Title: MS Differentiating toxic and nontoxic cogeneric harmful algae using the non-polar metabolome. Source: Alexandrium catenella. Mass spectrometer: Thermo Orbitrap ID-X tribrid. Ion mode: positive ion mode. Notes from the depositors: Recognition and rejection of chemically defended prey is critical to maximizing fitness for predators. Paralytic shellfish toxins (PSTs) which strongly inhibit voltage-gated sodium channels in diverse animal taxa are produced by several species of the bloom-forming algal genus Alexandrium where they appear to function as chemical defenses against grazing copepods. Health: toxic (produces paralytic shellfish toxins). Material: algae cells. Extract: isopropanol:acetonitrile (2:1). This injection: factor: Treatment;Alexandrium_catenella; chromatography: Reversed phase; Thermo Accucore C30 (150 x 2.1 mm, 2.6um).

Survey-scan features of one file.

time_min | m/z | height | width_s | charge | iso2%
3.85 | 788.305 | 3.9e5 | 4 | - | -
3.86 | 794.202 | 1.3e6 | 6 | - | -
3.86 | 807.083 | 1.2e6 | 6 | - | -
3.86 | 1500.168 | 1.2e6 | 3 | 1 | -
3.86 | 1612.193 | 1.1e6 | 4 | - | -
3.86 | 652.980 | 8.3e5 | 7 | - | -
3.86 | 549.488 | 7.1e5 | 4 | - | -
3.86 | 1851.162 | 6.0e5 | 5 | - | -
3.86 | 747.517 | 5.0e5 | 4 | - | -
3.87 | 173.448 | 2.0e6 | 6 | - | -
3.87 | 692.531 | 1.7e6 | 5 | 1 | -
3.87 | 922.676 | 9.5e5 | 6 | 1 | -
3.87 | 1223.386 | 5.9e5 | 6 | - | -
3.88 | 764.544 | 4.1e6 | 4 | 1 | -
3.88 | 1622.181 | 3.1e6 | 6 | - | -
3.88 | 446.420 | 1.0e6 | 3 | - | -
3.88 | 575.503 | 8.5e5 | 2 | - | -
3.88 | 1481.069 | 2.3e6 | 3 | 1 | 46
3.88 | 429.394 | 6.6e5 | 3 | - | -
3.89 | 840.634 | 3.2e6 | 5 | 1 | 29
3.89 | 928.636 | 2.4e6 | 4 | 1 | -
3.89 | 782.593 | 7.3e5 | 5 | - | -
3.89 | 728.567 | 5.8e5 | 4 | 1 | -
3.89 | 938.672 | 5.3e5 | 6 | - | -
3.90 | 678.509 | 2.4e6 | 5 | 1 | -
3.90 | 726.531 | 1.6e6 | 4 | 1 | -
3.90 | 890.573 | 6.9e5 | 4 | 1 | -
3.90 | 939.512 | 6.3e5 | 3 | 1 | -
3.92 | 726.588 | 1.8e6 | 4 | 1 | 10
3.92 | 768.578 | 1.7e6 | 5 | 1 | -
3.92 | 573.488 | 1.1e6 | 4 | 1 | -
3.92 | 767.484 | 6.5e5 | 3 | 1 | -
3.92 | 745.502 | 6.2e5 | 3 | 1 | -
3.92 | 718.547 | 4.3e5 | 3 | - | -
3.92 | 936.692 | 4.1e5 | 4 | - | -
3.93 | 552.462 | 6.0e5 | 4 | 1 | -
3.94 | 814.583 | 1.2e6 | 4 | 2 | -
3.95 | 816.635 | 1.3e6 | 3 | 1 | 18
3.95 | 712.572 | 1.2e6 | 4 | 1 | 13
3.96 | 987.601 | 1.3e6 | 4 | 1 | 19
3.96 | 1096.699 | 5.7e5 | 4 | 1 | -
3.96 | 862.603 | 5.4e5 | 4 | 1 | -
3.96 | 768.562 | 4.7e5 | 5 | 1 | -
3.96 | 861.510 | 4.4e5 | 5 | 1 | -
3.97 | 806.569 | 2.4e6 | 4 | 1 | 13
3.97 | 952.666 | 1.6e6 | 4 | 1 | 19
3.97 | 839.528 | 1.5e6 | 4 | 1 | 17
3.97 | 471.404 | 1.5e6 | 4 | 1 | -
3.97 | 488.431 | 1.4e6 | 4 | 1 | 5
3.97 | 675.492 | 9.1e5 | 4 | 1 | -
3.97 | 698.568 | 8.6e5 | 4 | 1 | -
3.97 | 558.509 | 7.5e5 | 4 | 1 | -
3.97 | 493.386 | 7.3e5 | 4 | 1 | -
3.97 | 923.680 | 5.3e5 | 10 | - | -
3.98 | 516.462 | 3.3e6 | 4 | 1 | 5
3.99 | 832.585 | 2.6e6 | 4 | 1 | -
3.99 | 752.567 | 1.6e6 | 5 | 1 | 14
3.99 | 798.646 | 9.1e5 | 5 | 1 | -
3.99 | 471.507 | 8.6e5 | 2 | - | -
3.99 | 895.844 | 8.3e5 | 3 | 1 | 17
3.99 | 728.604 | 7.2e5 | 4 | 1 | 12
3.99 | 562.504 | 5.5e5 | 4 | 1 | -
3.99 | 734.541 | 5.2e5 | 4 | 1 | -
3.99 | 522.597 | 8.5e5 | 4 | 1 | -
3.99 | 816.727 | 6.1e5 | 7 | - | -
4.00 | 794.578 | 4.2e6 | 4 | 1 | 12
4.00 | 936.991 | 1.2e6 | 4 | 1 | 21
4.00 | 1296.307 | 6.5e5 | 3 | 1 | 30
4.00 | 483.500 | 5.4e5 | 5 | 1 | -
4.01 | 470.504 | 2.9e6 | 6 | 1 | 5
4.01 | 447.428 | 2.6e6 | 5 | 1 | 3
4.01 | 469.484 | 1.9e6 | 6 | 1 | -
4.01 | 799.533 | 1.5e6 | 4 | 1 | 18
4.01 | 498.536 | 1.5e6 | 5 | 1 | -
4.01 | 871.868 | 1.3e6 | 4 | 1 | 17
4.01 | 860.588 | 1.2e6 | 4 | 1 | -
4.01 | 882.615 | 6.6e5 | 4 | 1 | 21
4.01 | 941.527 | 4.4e5 | 5 | 1 | -
4.02 | 786.588 | 4.8e5 | 6 | 1 | 16
4.04 | 823.604 | 2.3e6 | 4 | 1 | 14
4.04 | 815.724 | 1.1e6 | 7 | - | -
4.04 | 744.562 | 8.6e5 | 5 | 1 | 15
4.04 | 754.583 | 8.0e5 | 4 | 1 | -
4.04 | 578.478 | 6.6e5 | 5 | 1 | -
4.05 | 809.589 | 1.4e6 | 4 | 1 | 11
4.05 | 749.518 | 4.2e5 | 4 | 1 | -
4.05 | 628.494 | 4.2e5 | 5 | 1 | -
4.06 | 760.557 | 9.0e5 | 4 | 1 | 9
4.06 | 908.631 | 7.8e5 | 4 | 1 | 20
4.06 | 852.635 | 4.4e5 | 5 | 1 | 21
4.06 | 998.289 | 4.2e5 | 4 | 1 | 56
4.08 | 654.567 | 6.5e5 | 5 | 1 | -
4.08 | 1222.849 | 5.3e5 | 4 | 1 | 38
4.09 | 1194.818 | 1.1e6 | 4 | 1 | 39
4.09 | 944.718 | 4.9e5 | 4 | 1 | 28
4.10 | 752.604 | 1.8e6 | 4 | 1 | 15
4.10 | 817.511 | 1.5e6 | 5 | 1 | 12
4.10 | 937.568 | 7.6e5 | 4 | 1 | 20
4.10 | 839.493 | 7.0e5 | 5 | 1 | 11
4.10 | 840.586 | 4.8e5 | 3 | 1 | -
4.11 | 448.451 | 9.1e5 | 4 | 1 | -
4.11 | 570.488 | 8.5e5 | 4 | 1 | 10
4.11 | 610.481 | 4.6e5 | 5 | 1 | -
4.11 | 904.581 | 4.3e5 | 5 | 1 | -
4.11 | 708.512 | 4.2e5 | 5 | 1 | -
4.11 | 588.499 | 2.2e6 | 4 | 1 | 7
4.11 | 655.526 | 4.9e5 | 5 | 1 | -
4.11 | 694.496 | 4.6e5 | 4 | 1 | 17
4.12 | 451.462 | 5.9e5 | 4 | 1 | -
4.13 | 732.556 | 2.3e6 | 4 | 1 | 15
4.13 | 709.480 | 2.1e6 | 4 | 1 | 10
4.13 | 1130.820 | 6.0e5 | 6 | 1 | 29
4.13 | 538.567 | 4.1e5 | 3 | 1 | -
4.14 | 794.578 | 1.9e6 | 4 | - | -
4.14 | 799.533 | 8.2e5 | 4 | 1 | 9
4.15 | 780.562 | 2.8e6 | 4 | 1 | 15
4.15 | 838.571 | 1.5e6 | 5 | 1 | -
4.15 | 566.478 | 1.2e6 | 5 | 1 | 7
4.15 | 949.568 | 6.0e5 | 4 | 1 | -
4.15 | 1074.818 | 5.7e5 | 4 | 1 | 27
4.17 | 800.528 | 1.1e6 | 4 | 1 | 10
4.17 | 778.547 | 6.5e5 | 4 | 1 | -
4.17 | 891.563 | 6.4e5 | 4 | 1 | 17
4.17 | 936.621 | 4.5e5 | 3 | 1 | 12
4.18 | 689.508 | 2.5e6 | 6 | 1 | 9
4.18 | 712.584 | 1.7e6 | 5 | 1 | -
4.18 | 864.586 | 6.2e5 | 4 | 1 | 21
4.19 | 958.677 | 1.5e6 | 5 | 1 | 26
4.19 | 790.539 | 7.3e5 | 4 | 1 | 17
4.19 | 684.552 | 5.8e5 | 6 | 1 | 11
4.20 | 1000.724 | 1.6e6 | 4 | 1 | 20
4.20 | 930.645 | 1.4e6 | 4 | 1 | 21
4.20 | 1014.739 | 9.8e5 | 5 | 1 | 22
4.20 | 667.526 | 6.9e5 | 6 | 1 | 17
4.21 | 826.619 | 4.2e6 | 4 | 1 | 14
4.21 | 425.447 | 2.7e6 | 5 | 1 | -
4.21 | 512.551 | 1.2e6 | 5 | 1 | 7
4.21 | 526.567 | 7.7e5 | 5 | 1 | -
4.21 | 820.594 | 6.9e5 | 4 | 1 | -
4.21 | 935.601 | 5.1e5 | 4 | 1 | -
4.21 | 934.646 | 5.1e5 | 4 | 1 | 19
4.22 | 766.583 | 3.8e6 | 4 | 1 | 12
4.22 | 788.565 | 8.6e5 | 5 | 1 | 18
4.22 | 1134.839 | 4.2e5 | 4 | 1 | 30
4.23 | 764.544 | 1.1e6 | 5 | 1 | 13
4.25 | 518.478 | 4.1e5 | 4 | 1 | -
4.26 | 802.619 | 1.1e6 | 5 | 1 | 10
4.26 | 714.588 | 6.7e5 | 4 | 1 | 15
4.27 | 1094.844 | 2.0e6 | 5 | 1 | 31
4.27 | 604.494 | 1.6e6 | 4 | 1 | 8
4.27 | 784.630 | 8.2e5 | 4 | 1 | 11
4.27 | 609.449 | 7.6e5 | 4 | 1 | 7
4.27 | 798.609 | 4.2e5 | 4 | 1 | -
4.28 | 775.533 | 2.1e6 | 5 | 1 | 12
4.28 | 685.480 | 1.6e6 | 4 | 1 | 16
4.28 | 708.556 | 1.4e6 | 4 | 1 | 9
4.30 | 554.478 | 6.4e5 | 4 | 1 | -
4.31 | 768.635 | 2.2e6 | 4 | 1 | 12
4.31 | 810.573 | 1.3e6 | 4 | 1 | 12
4.31 | 602.514 | 1.2e6 | 5 | 1 | 9
4.31 | 827.599 | 7.0e5 | 4 | 1 | 13
4.31 | 578.514 | 5.7e5 | 8 | 1 | -
4.31 | 832.555 | 5.0e5 | 4 | 1 | 16
4.31 | 624.496 | 4.9e5 | 6 | 1 | 8
4.31 | 957.722 | 4.3e5 | 7 | - | -
4.31 | 584.504 | 4.2e5 | 6 | - | -
4.32 | 1260.767 | 8.9e5 | 6 | 1 | 30
4.34 | 413.266 | 6.6e5 | 22 | - | -
4.34 | 956.719 | 6.2e5 | 7 | - | -
4.35 | 668.619 | 6.9e5 | 4 | 1 | 8
4.35 | 722.604 | 4.5e5 | 6 | 1 | 13
4.36 | 680.557 | 8.0e5 | 5 | 1 | 11
4.36 | 657.481 | 5.0e5 | 5 | 1 | 13
4.37 | 405.213 | 4.8e5 | 38 | - | -
4.38 | 436.342 | 1.4e6 | 44 | - | -
4.38 | 478.389 | 1.2e6 | 33 | - | -
4.38 | 935.553 | 7.0e5 | 5 | 1 | 22
4.38 | 416.373 | 6.4e5 | 44 | 1 | -
4.39 | 800.589 | 5.8e5 | 5 | 1 | 18
4.39 | 757.552 | 4.4e5 | 5 | - | -
4.40 | 758.572 | 3.7e6 | 4 | 1 | 15
4.40 | 735.496 | 3.7e6 | 4 | 1 | 14
4.40 | 894.682 | 1.2e6 | 4 | 1 | 17
4.41 | 792.590 | 7.6e5 | 5 | 1 | 17
4.42 | 592.650 | 1.1e6 | 4 | 1 | 9
4.42 | 1002.739 | 5.8e5 | 4 | 1 | 23
4.42 | 960.692 | 4.9e5 | 4 | 1 | -
4.43 | 1147.909 | 8.8e5 | 4 | 1 | 40
4.43 | 677.619 | 4.9e5 | 4 | 1 | -
4.43 | 479.392 | 4.0e5 | 17 | - | -
4.44 | 608.525 | 8.5e5 | 6 | 1 | 9
4.44 | 635.572 | 6.6e5 | 5 | 1 | -
4.44 | 932.661 | 5.4e5 | 8 | 1 | -
4.44 | 563.467 | 5.3e5 | 6 | - | -
4.44 | 437.345 | 4.8e5 | 27 | - | -
4.44 | 545.456 | 4.6e5 | 5 | - | -
4.44 | 965.600 | 4.5e5 | 6 | 1 | 47
4.45 | 569.435 | 9.7e5 | 5 | 1 | -
4.45 | 771.515 | 5.8e5 | 3 | - | -
4.46 | 920.697 | 6.3e5 | 4 | 1 | 14
4.46 | 1174.956 | 6.1e5 | 4 | 1 | 37
4.46 | 1106.823 | 3.9e5 | 5 | 1 | 41
4.46 | 369.352 | 1.1e6 | 7 | 1 | -
4.46 | 1180.021 | 5.3e5 | 3 | 1 | 27
4.47 | 825.549 | 2.7e6 | 3 | 1 | 17
4.47 | 577.519 | 1.7e6 | 5 | 1 | 11
4.47 | 749.533 | 1.2e6 | 4 | 1 | -
4.47 | 771.573 | 1.1e6 | 5 | - | -
4.47 | 788.589 | 1.0e6 | 6 | 1 | -
4.47 | 692.559 | 7.2e5 | 4 | 1 | -
4.47 | 492.405 | 6.9e5 | 33 | - | -
4.47 | 830.629 | 4.8e5 | 3 | 1 | -
4.47 | 786.573 | 4.4e5 | 4 | 1 | -
4.48 | 1098.715 | 2.6e6 | 6 | 1 | 26
4.48 | 603.535 | 2.6e6 | 4 | 1 | 10
4.48 | 771.515 | 1.0e6 | 3 | 1 | 14
4.48 | 1176.886 | 6.8e5 | 4 | 1 | 33
4.48 | 950.672 | 5.5e5 | 6 | 1 | -
4.48 | 964.666 | 5.0e5 | 7 | 1 | 29
4.48 | 912.635 | 4.3e5 | 5 | 1 | -
4.49 | 612.496 | 3.9e6 | 6 | 1 | 8
4.49 | 851.564 | 2.5e6 | 3 | 1 | 14
4.49 | 797.531 | 2.4e6 | 4 | 1 | 12
4.49 | 775.549 | 2.3e6 | 5 | 1 | 14
4.49 | 338.342 | 4.6e5 | 6 | - | -
4.49 | 1103.670 | 4.6e5 | 4 | 1 | -
4.49 | 978.703 | 3.9e5 | 9 | 1 | -
4.50 | 800.604 | 3.4e6 | 4 | 1 | 15
4.50 | 1099.675 | 6.7e5 | 5 | 1 | -
4.50 | 656.525 | 5.0e5 | 3 | - | -
4.50 | 823.589 | 3.9e5 | 4 | 1 | -
4.51 | 590.476 | 1.1e6 | 4 | 1 | -
4.51 | 772.573 | 1.1e6 | 4 | 1 | -
4.51 | 786.588 | 4.3e5 | 7 | 1 | -
4.52 | 609.449 | 1.8e6 | 4 | 1 | -
4.52 | 922.677 | 5.3e5 | 6 | 1 | -
4.53 | 285.242 | 1.0e6 | 4 | 1 | -
4.53 | 595.472 | 9.0e5 | 4 | 1 | -
4.53 | 657.520 | 6.1e5 | 3 | 1 | -
4.54 | 604.494 | 3.8e6 | 4 | 1 | 10
4.54 | 720.562 | 3.2e6 | 4 | 1 | 12
4.54 | 850.617 | 2.7e6 | 4 | 1 | 17
4.54 | 613.483 | 1.7e6 | 5 | 1 | -
4.54 | 659.544 | 1.7e6 | 7 | 1 | -
4.54 | 1247.940 | 1.4e6 | 5 | 1 | 33
4.54 | 651.439 | 9.3e5 | 5 | 1 | -
4.54 | 725.518 | 7.5e5 | 4 | 1 | 13
4.54 | 1221.924 | 5.6e5 | 4 | 1 | 43
4.54 | 864.586 | 5.5e5 | 3 | 1 | -
4.55 | 848.588 | 1.1e6 | 4 | 1 | 13
4.55 | 1060.802 | 8.6e5 | 4 | 1 | 24
4.55 | 750.586 | 6.1e5 | 4 | 1 | -
4.55 | 854.650 | 4.0e5 | 5 | 1 | -
4.57 | 658.541 | 3.9e6 | 6 | - | -
4.57 | 605.497 | 8.8e5 | 2 | - | -
4.57 | 1072.307 | 5.1e5 | 3 | 1 | 45
4.57 | 1102.849 | 4.8e5 | 4 | 1 | 34
4.57 | 660.577 | 4.5e5 | 4 | - | -
4.59 | 756.599 | 8.8e5 | 5 | 1 | 13
4.60 | 694.573 | 2.2e6 | 6 | 1 | 11
4.60 | 649.515 | 1.4e6 | 6 | 1 | 8
4.60 | 671.497 | 1.2e6 | 6 | - | -
4.60 | 610.184 | 6.7e5 | 5 | 1 | 34
4.60 | 593.525 | 6.5e5 | 6 | 1 | -
4.60 | 636.577 | 4.2e5 | 6 | - | -
4.61 | 774.609 | 1.8e6 | 4 | 1 | 12
4.61 | 736.620 | 1.3e6 | 6 | 1 | 11
4.61 | 511.556 | 7.7e5 | 6 | 1 | -
4.61 | 905.698 | 7.4e5 | 4 | 1 | 38
4.61 | 750.636 | 6.0e5 | 6 | 1 | 10
4.61 | 780.635 | 4.2e5 | 7 | 1 | -
4.62 | 656.525 | 7.1e5 | 6 | 1 | -
4.63 | 1129.685 | 3.7e6 | 5 | 1 | 27
4.63 | 754.619 | 1.8e6 | 4 | 1 | 12
4.63 | 615.507 | 4.8e5 | 6 | 1 | -
4.63 | 672.501 | 4.3e5 | 7 | - | -
4.64 | 638.583 | 5.8e5 | 6 | - | -
4.64 | 966.682 | 4.8e5 | 11 | - | -
4.65 | 797.589 | 6.1e5 | 4 | 1 | 13
4.65 | 768.635 | 3.9e5 | 4 | 1 | 15
4.66 | 772.594 | 1.2e6 | 6 | 1 | 11
4.66 | 806.614 | 5.6e5 | 5 | 1 | 13
4.67 | 942.682 | 5.5e5 | 6 | 1 | 23
4.67 | 914.651 | 4.9e5 | 6 | 1 | 22
4.68 | 958.734 | 1.7e6 | 7 | 1 | 23
4.68 | 732.556 | 5.2e5 | 4 | 1 | -
4.68 | 537.572 | 5.2e5 | 4 | 1 | -
4.69 | 450.467 | 1.9e6 | 4 | 1 | 5
4.69 | 1042.792 | 4.9e5 | 4 | 1 | 28
4.70 | 550.629 | 2.6e6 | 4 | 1 | 9
4.70 | 705.651 | 7.2e5 | 5 | 1 | 13
4.70 | 413.266 | 6.6e5 | 16 | 1 | -
4.70 | 942.703 | 4.0e5 | 6 | 1 | 26
4.70 | 649.588 | 2.0e6 | 4 | 1 | 12
4.70 | 691.635 | 1.3e6 | 4 | 1 | 13
4.70 | 762.573 | 9.8e5 | 5 | 1 | -
4.70 | 1230.035 | 6.0e5 | 3 | 1 | 28
4.70 | 694.499 | 3.9e5 | 4 | 1 | -
4.71 | 1138.956 | 1.4e6 | 3 | 1 | 30
4.71 | 392.288 | 4.6e5 | 44 | - | -
4.71 | 938.651 | 4.6e5 | 12 | - | -
4.72 | 1054.653 | 3.2e6 | 6 | 1 | 26
4.72 | 535.433 | 2.9e6 | 4 | 1 | 6
4.72 | 1047.877 | 2.1e6 | 3 | 1 | 28
4.72 | 942.739 | 6.9e5 | 7 | 1 | 24
4.72 | 530.478 | 6.6e5 | 3 | 1 | -
4.72 | 1028.755 | 5.3e5 | 7 | 1 | -
4.72 | 958.677 | 4.9e5 | 6 | 1 | 27
4.72 | 694.619 | 4.2e5 | 7 | 1 | -
4.73 | 986.708 | 4.9e5 | 6 | 1 | 22
4.74 | 843.755 | 6.4e5 | 6 | 1 | -
4.74 | 780.577 | 3.9e5 | 8 | 1 | -
4.76 | 788.589 | 8.4e5 | 6 | 1 | 10
4.76 | 987.904 | 7.1e5 | 3 | 1 | 23
4.76 | 949.569 | 3.9e5 | 8 | 1 | 24
4.77 | 498.536 | 2.6e6 | 5 | 1 | 7
4.77 | 475.460 | 2.0e6 | 5 | 1 | 5
4.77 | 526.567 | 7.9e5 | 5 | 1 | -
4.77 | 880.666 | 5.3e5 | 5 | 1 | 27
4.78 | 905.949 | 3.5e6 | 4 | 1 | 19
4.78 | 993.053 | 8.5e5 | 4 | 1 | 24
4.78 | 497.515 | 8.4e5 | 6 | 1 | -
4.78 | 814.604 | 5.4e5 | 5 | 1 | -
4.79 | 927.930 | 4.2e5 | 3 | 1 | -
4.80 | 772.593 | 6.6e5 | 4 | 1 | -
4.80 | 1102.849 | 6.5e5 | 6 | 1 | -
4.80 | 806.591 | 6.3e5 | 4 | 1 | -
4.80 | 940.723 | 5.4e5 | 6 | 1 | -
4.81 | 682.541 | 1.6e6 | 4 | 1 | 12
4.81 | 606.509 | 8.5e5 | 6 | 1 | -
4.81 | 1203.029 | 8.1e5 | 3 | 1 | 43
4.81 | 580.614 | 5.7e5 | 4 | 1 | -
4.81 | 566.598 | 5.5e5 | 5 | 1 | -
4.81 | 936.661 | 5.0e5 | 4 | - | -
4.81 | 1137.906 | 4.7e5 | 2 | 1 | -
4.82 | 1583.144 | 1.3e6 | 4 | 1 | 58
4.83 | 173.449 | 6.7e5 | 3 | - | -
4.84 | 479.494 | 2.2e6 | 6 | 1 | 9
4.84 | 1141.940 | 1.4e6 | 4 | 1 | 30
4.84 | 1369.938 | 1.1e6 | 4 | - | -
4.84 | 706.496 | 6.4e5 | 6 | - | -
4.84 | 1325.901 | 5.4e5 | 4 | 1 | 67
4.84 | 752.661 | 4.6e5 | 6 | 1 | -
4.85 | 736.543 | 4.1e6 | 7 | 1 | -
4.85 | 632.525 | 1.6e6 | 5 | 1 | 8
4.85 | 1398.989 | 1.6e6 | 5 | 1 | 53
4.85 | 792.606 | 7.4e5 | 6 | - | -
4.85 | 793.609 | 6.0e5 | 6 | - | -
4.85 | 694.496 | 4.5e5 | 6 | 1 | -
4.85 | 1385.978 | 4.3e5 | 5 | - | -
4.85 | 906.682 | 4.2e5 | 2 | 1 | -
4.86 | 722.527 | 1.1e6 | 6 | 1 | 19
4.86 | 721.507 | 9.4e5 | 6 | 1 | 23
4.86 | 173.448 | 7.0e5 | 4 | - | -
4.88 | 808.630 | 4.7e5 | 3 | 1 | -
4.89 | 707.491 | 2.6e6 | 7 | - | -
4.93 | 958.734 | 9.3e5 | 5 | 1 | 25
4.93 | 964.666 | 3.2e6 | 14 | 1 | 23
4.93 | 1162.870 | 7.8e5 | 4 | 1 | 29
4.94 | 1068.786 | 5.4e5 | 4 | 1 | 24
4.95 | 478.389 | 1.5e6 | 19 | 1 | -
4.95 | 984.692 | 6.2e5 | 5 | 1 | 21
4.96 | 870.682 | 4.0e6 | 5 | 1 | 17
4.96 | 1054.771 | 6.7e5 | 6 | 1 | 24
4.96 | 1012.724 | 4.3e5 | 6 | 1 | 23
4.97 | 582.509 | 5.5e5 | 7 | 1 | -
4.99 | 786.609 | 1.6e6 | 4 | 1 | 12
4.99 | 416.373 | 6.1e5 | 20 | - | -
4.99 | 791.565 | 4.5e5 | 4 | 1 | -
5.00 | 479.493 | 1.6e6 | 5 | 1 | 6
5.00 | 566.598 | 1.3e6 | 5 | 1 | 7
5.00 | 492.405 | 7.5e5 | 19 | - | -
5.01 | 580.614 | 8.6e5 | 6 | 1 | 9
5.02 | 770.651 | 8.4e5 | 5 | 1 | 16
5.03 | 969.621 | 1.3e6 | 12 | 1 | 25
5.03 | 413.266 | 7.4e5 | 20 | - | -
5.05 | 992.697 | 1.6e6 | 12 | 1 | 22
5.05 | 976.702 | 5.9e5 | 16 | 1 | 30
5.06 | 802.604 | 1.1e6 | 6 | 1 | 14
5.06 | 944.719 | 5.4e5 | 8 | 1 | -
5.06 | 953.627 | 5.3e5 | 16 | 1 | 22
5.08 | 632.525 | 1.5e6 | 6 | 1 | 9
5.08 | 436.342 | 1.5e6 | 19 | - | -
5.08 | 637.480 | 6.1e5 | 5 | 1 | -
5.10 | 958.734 | 8.1e5 | 6 | 1 | 21
5.10 | 995.716 | 4.3e5 | 11 | - | -
5.11 | 828.620 | 6.4e5 | 6 | 1 | 14
5.11 | 437.345 | 4.5e5 | 19 | - | -
5.12 | 696.650 | 4.7e5 | 4 | 1 | 11
5.15 | 658.541 | 1.3e6 | 5 | 1 | 10
5.15 | 663.496 | 4.4e5 | 4 | 1 | -
5.16 | 606.546 | 7.8e5 | 7 | 1 | 9
5.16 | 572.525 | 4.0e5 | 4 | 1 | -
5.17 | 946.656 | 6.8e5 | 8 | 1 | -
5.17 | 620.682 | 6.0e5 | 5 | 1 | 14
5.17 | 583.470 | 4.7e5 | 7 | 1 | -
5.17 | 578.514 | 4.1e5 | 12 | - | -
5.17 | 663.454 | 6.6e5 | 5 | 1 | -
5.17 | 974.687 | 5.1e5 | 11 | 1 | -
5.17 | 1016.734 | 4.7e5 | 8 | 1 | -
